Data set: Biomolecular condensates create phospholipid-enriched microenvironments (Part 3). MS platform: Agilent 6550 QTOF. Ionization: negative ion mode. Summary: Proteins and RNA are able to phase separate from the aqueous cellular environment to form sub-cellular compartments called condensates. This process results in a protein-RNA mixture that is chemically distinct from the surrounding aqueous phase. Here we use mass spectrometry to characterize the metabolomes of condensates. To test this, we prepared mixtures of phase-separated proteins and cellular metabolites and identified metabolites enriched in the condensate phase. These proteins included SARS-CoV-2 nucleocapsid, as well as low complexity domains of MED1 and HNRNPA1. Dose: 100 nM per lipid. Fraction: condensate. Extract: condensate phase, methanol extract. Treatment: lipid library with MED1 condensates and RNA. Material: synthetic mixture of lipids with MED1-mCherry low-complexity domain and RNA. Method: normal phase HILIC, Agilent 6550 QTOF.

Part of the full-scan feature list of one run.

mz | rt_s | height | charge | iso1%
248.973 | 687 | 1.9e5 | - | -
415.063 | 687 | 5.0e4 | - | -
283.264 | 692 | 5.2e4 | - | -
117.019 | 692 | 4.3e4 | - | -
204.942 | 693 | 6.5e4 | - | -
142.980 | 697 | 4.1e4 | - | -
606.158 | 700 | 5.1e4 | - | -
389.050 | 702 | 6.1e4 | - | -
202.946 | 703 | 2.5e5 | - | -
201.950 | 705 | 5.1e4 | - | -
255.233 | 707 | 5.7e4 | - | -
216.962 | 707 | 5.2e4 | - | -
289.286 | 722 | 4.7e4 | - | -
175.073 | 724 | 2.9e5 | - | -
157.062 | 724 | 9.0e4 | - | -
391.009 | 737 | 1.2e5 | 1 | 23
292.156 | 786 | 2.2e5 | - | -
351.050 | 786 | 1.7e5 | - | -
369.060 | 790 | 1.5e5 | - | -
289.276 | 818 | 5.3e4 | - | -
292.156 | 828 | 2.3e5 | - | -
389.050 | 834 | 7.7e4 | - | -
473.034 | 834 | 6.1e4 | - | -
289.275 | 835 | 5.5e4 | - | -
289.274 | 862 | 5.3e4 | - | -
333.039 | 865 | 4.2e4 | - | -
289.286 | 872 | 5.2e4 | - | -
289.283 | 888 | 5.4e4 | - | -
289.277 | 893 | 5.5e4 | - | -
292.156 | 928 | 2.3e5 | - | -
292.156 | 952 | 2.3e5 | - | -
194.906 | 972 | 6.6e4 | - | -
289.272 | 972 | 5.8e4 | - | -
315.042 | 974 | 3.0e5 | 1 | 12
292.156 | 978 | 2.4e5 | - | -
605.155 | 991 | 4.8e4 | - | -
380.906 | 1005 | 5.9e4 | - | -
273.073 | 1011 | 1.0e5 | - | -
336.899 | 1012 | 7.0e4 | - | -
292.156 | 1013 | 2.2e5 | - | -
258.921 | 1015 | 5.2e4 | - | -
350.914 | 1018 | 5.6e4 | - | -
262.069 | 1020 | 5.9e4 | - | -
307.104 | 1026 | 1.2e5 | - | -
305.100 | 1033 | 6.2e6 | 1 | 11
290.100 | 1035 | 1.7e5 | - | -
342.000 | 1041 | 3.4e5 | 1 | 13
343.996 | 1042 | 6.3e6 | 1 | 12
319.115 | 1042 | 1.6e5 | 1 | 14
171.067 | 1048 | 2.4e5 | 1 | 9
208.935 | 1051 | 5.1e4 | - | -
483.136 | 1052 | 9.1e4 | 1 | 31
117.019 | 1054 | 2.1e5 | 1 | 6
103.004 | 1054 | 4.6e4 | - | -
387.026 | 1081 | 7.3e4 | - | -
141.017 | 1082 | 4.4e6 | - | -
223.020 | 1082 | 3.2e5 | 1 | 8
305.024 | 1086 | 2.0e5 | 1 | 11
357.029 | 1087 | 7.7e4 | 1 | 13
335.047 | 1088 | 1.4e5 | - | -
142.020 | 1092 | 1.8e5 | - | -
239.129 | 1097 | 5.4e4 | 1 | 19
123.012 | 1099 | 4.4e4 | - | -
61.988 | 1114 | 6.7e4 | - | -
103.004 | 1116 | 4.9e4 | - | -
117.019 | 1117 | 2.3e5 | 1 | 5
174.955 | 1119 | 5.4e4 | - | -
186.974 | 1121 | 4.0e5 | - | -
483.136 | 1121 | 1.1e5 | 1 | 30
154.949 | 1121 | 1.0e5 | - | -
172.958 | 1122 | 5.1e5 | - | -
200.989 | 1122 | 8.8e4 | - | -
76.970 | 1122 | 4.9e4 | - | -
187.974 | 1122 | 4.3e4 | - | -
188.973 | 1122 | 4.2e4 | - | -
94.981 | 1123 | 2.5e5 | - | -
169.018 | 1123 | 9.1e4 | - | -
155.002 | 1124 | 3.4e5 | 1 | 9
108.996 | 1124 | 2.0e5 | - | -
208.935 | 1124 | 6.1e4 | - | -
232.979 | 1125 | 5.2e4 | - | -
171.067 | 1126 | 2.6e5 | 1 | 9
173.958 | 1126 | 5.6e4 | - | -
319.115 | 1130 | 2.3e5 | - | -
327.081 | 1132 | 6.7e4 | - | -
405.159 | 1134 | 4.8e4 | 1 | 24
342.000 | 1135 | 4.7e4 | - | -
315.042 | 1136 | 3.7e5 | 1 | 12
313.065 | 1140 | 2.9e5 | - | -
145.039 | 1157 | 2.7e5 | - | -
262.068 | 1157 | 5.9e4 | - | -
123.044 | 1165 | 5.3e4 | - | -
247.094 | 1194 | 7.6e4 | - | -
291.086 | 1197 | 2.1e7 | - | -
292.087 | 1210 | 3.1e6 | 1 | 17
294.091 | 1224 | 5.0e4 | - | -
373.009 | 1233 | 4.4e4 | - | -
342.000 | 1313 | 9.3e4 | - | -
345.999 | 1314 | 4.2e4 | - | -
343.996 | 1318 | 1.5e6 | 1 | 13
364.930 | 1361 | 9.0e4 | - | -
336.899 | 1371 | 3.8e5 | - | -
381.906 | 1371 | 1.1e5 | - | -
440.873 | 1372 | 1.4e5 | - | -
272.937 | 1373 | 1.6e5 | - | -
352.912 | 1373 | 6.7e4 | - | -
498.895 | 1373 | 5.6e4 | - | -
276.932 | 1373 | 5.4e4 | - | -
310.902 | 1375 | 7.6e4 | 1 | 23
441.873 | 1375 | 4.6e4 | - | -
286.954 | 1375 | 4.5e4 | - | -
232.925 | 1376 | 2.4e5 | - | -
337.899 | 1376 | 8.4e4 | - | -
257.925 | 1376 | 5.8e4 | - | -
292.946 | 1376 | 4.7e4 | - | -
379.909 | 1377 | 1.9e5 | - | -
394.921 | 1377 | 1.7e5 | - | -
246.940 | 1377 | 1.1e5 | - | -
338.897 | 1377 | 6.2e4 | - | -
259.921 | 1377 | 4.6e4 | - | -
380.906 | 1378 | 4.1e5 | - | -
350.914 | 1378 | 3.9e5 | - | -
292.892 | 1378 | 1.1e5 | - | -
393.925 | 1378 | 8.2e4 | - | -
260.919 | 1378 | 4.4e4 | - | -
258.922 | 1379 | 2.3e5 | - | -
483.883 | 1379 | 1.6e5 | - | -
349.918 | 1379 | 9.8e4 | - | -
588.854 | 1379 | 9.3e4 | 1 | 45
382.904 | 1379 | 7.3e4 | - | -
439.876 | 1379 | 6.6e4 | - | -
233.925 | 1379 | 4.3e4 | - | -
484.880 | 1380 | 2.4e5 | 1 | 36
335.902 | 1380 | 9.1e4 | - | -
395.921 | 1380 | 4.9e4 | - | -
351.914 | 1381 | 9.9e4 | - | -
587.856 | 1381 | 7.5e4 | - | -
544.847 | 1381 | 4.8e4 | - | -
302.929 | 1383 | 7.3e4 | - | -
340.000 | 1384 | 6.0e4 | - | -
316.944 | 1388 | 5.4e4 | - | -
487.050 | 1402 | 7.5e4 | - | -
505.060 | 1402 | 5.3e4 | - | -
307.104 | 1413 | 3.7e5 | - | -
305.100 | 1418 | 1.6e7 | 1 | 13
290.100 | 1421 | 2.6e5 | - | -
273.073 | 1425 | 1.5e5 | - | -
611.205 | 1427 | 8.9e4 | 1 | 26
194.906 | 1432 | 5.5e4 | - | -
293.089 | 1471 | 2.6e5 | - | -
291.085 | 1479 | 1.3e7 | 1 | 11
138.988 | 1493 | 6.5e4 | - | -
153.004 | 1504 | 7.1e4 | - | -
141.017 | 1534 | 4.3e5 | 1 | 5
251.093 | 1554 | 5.2e4 | - | -
156.991 | 1555 | 4.6e5 | 1 | 5
329.039 | 1555 | 1.5e5 | 1 | 12
343.054 | 1555 | 9.0e4 | - | -
